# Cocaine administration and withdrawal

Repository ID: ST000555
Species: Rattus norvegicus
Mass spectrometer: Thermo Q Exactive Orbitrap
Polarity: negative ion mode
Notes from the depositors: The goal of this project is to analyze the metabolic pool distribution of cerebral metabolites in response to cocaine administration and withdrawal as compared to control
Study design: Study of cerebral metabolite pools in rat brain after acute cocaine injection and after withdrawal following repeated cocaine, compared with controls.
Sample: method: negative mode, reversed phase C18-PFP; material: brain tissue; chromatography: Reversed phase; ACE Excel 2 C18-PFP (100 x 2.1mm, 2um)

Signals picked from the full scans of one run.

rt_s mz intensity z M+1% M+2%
310 843.4 1.1e4 - - -
310 250.7 1.1e4 - - -
310 322.4 1.1e4 - - -
310 925.3 1.1e4 1 64 -
310 651.5 1.0e4 - - -
310 943.8 9.8e3 - - -
310 571.5 9.7e3 - - -
310 975.4 9.7e3 - - -
310 535.0 9.6e3 - - -
310 812.1 7.7e3 - - -
310 917.3 7.0e3 - - -
310 528.5 6.9e3 - - -
310 722.8 6.8e3 - - -
310 923.0 6.8e3 - - -
310 763.2 6.5e3 - - -
310 513.8 6.5e3 - - -
310 971.6 6.3e3 - - -
310 510.4 6.2e3 - - -
310 451.4 5.9e3 - - -
310 741.3 1.7e4 - - -
310 469.2 1.6e4 - - -
310 766.9 1.5e4 1 44 -
310 871.4 1.5e4 - - -
310 768.4 1.4e4 - - -
310 699.5 1.3e4 - - -
310 471.5 1.3e4 - - -
310 513.1 1.1e4 - - -
310 772.9 1.0e4 - - -
310 787.4 1.0e4 - - -
310 203.2 9.7e3 - - -
310 467.3 9.7e3 - - -
310 902.3 9.0e3 - - -
310 790.9 8.6e3 - - -
310 490.2 8.0e3 - - -
310 590.7 7.6e3 - - -
310 760.6 7.3e3 - - -
310 842.9 7.1e3 - - -
310 569.2 6.4e3 - - -
311 705.2 2.2e4 - - -
311 950.2 1.3e4 - - -
311 727.3 1.2e4 - - -
311 978.6 8.8e3 - - -
311 484.4 7.9e3 - - -
311 596.0 6.7e3 - - -
311 620.3 6.1e3 - - -
311 384.3 2.1e4 - - -
311 263.2 1.9e4 - - -
311 427.6 1.8e4 - - -
311 766.5 1.6e4 - - -
311 235.3 1.2e4 - - -
311 751.6 1.0e4 - - -
311 743.4 9.4e3 - - -
311 883.3 6.2e3 - - -
311 291.3 2.5e4 - - -
311 428.1 2.0e4 - - -
311 913.5 1.8e4 - - -
311 385.3 1.4e4 - - -
311 370.3 1.3e4 - - -
311 949.8 9.8e3 - - -
311 371.2 9.7e3 - - -
311 487.3 9.1e3 - - -
312 446.4 2.5e4 1 43 -
312 417.2 1.5e4 - - -
312 896.0 1.2e4 - - -
312 572.1 9.0e3 - - -
312 867.9 8.1e3 - - -
312 715.2 7.7e3 - - -
312 388.2 7.0e3 - - -
312 891.9 6.4e3 - - -
312 981.2 6.3e3 - - -
312 595.3 6.2e3 - - -
312 286.8 2.6e4 - - -
312 939.0 2.3e4 - - -
312 383.3 1.2e4 - - -
312 958.0 1.2e4 1 41 -
312 962.4 1.1e4 - - -
312 955.9 1.1e4 - - -
312 278.2 1.1e4 - - -
312 491.3 8.5e3 - - -
312 854.6 7.7e3 - - -
312 173.0 7.2e3 - - -
312 482.4 6.6e3 - - -
312 493.4 6.1e3 - - -
312 453.3 5.9e3 - - -
312 195.2 5.8e3 - - -
312 864.6 5.6e3 1 69 -
313 396.5 1.5e4 - - -
313 541.3 1.4e4 - - -
313 932.9 1.1e4 - - -
313 219.2 9.2e3 - - -
313 530.4 7.5e3 - - -
313 910.2 7.2e3 - - -
313 676.2 6.5e3 - - -
313 970.2 5.8e3 - - -
313 243.3 2.6e4 - - -
313 403.2 1.9e4 - - -
313 897.1 1.5e4 - - -
313 835.3 1.4e4 - - -
313 878.2 1.3e4 - - -
313 822.5 1.2e4 - - -
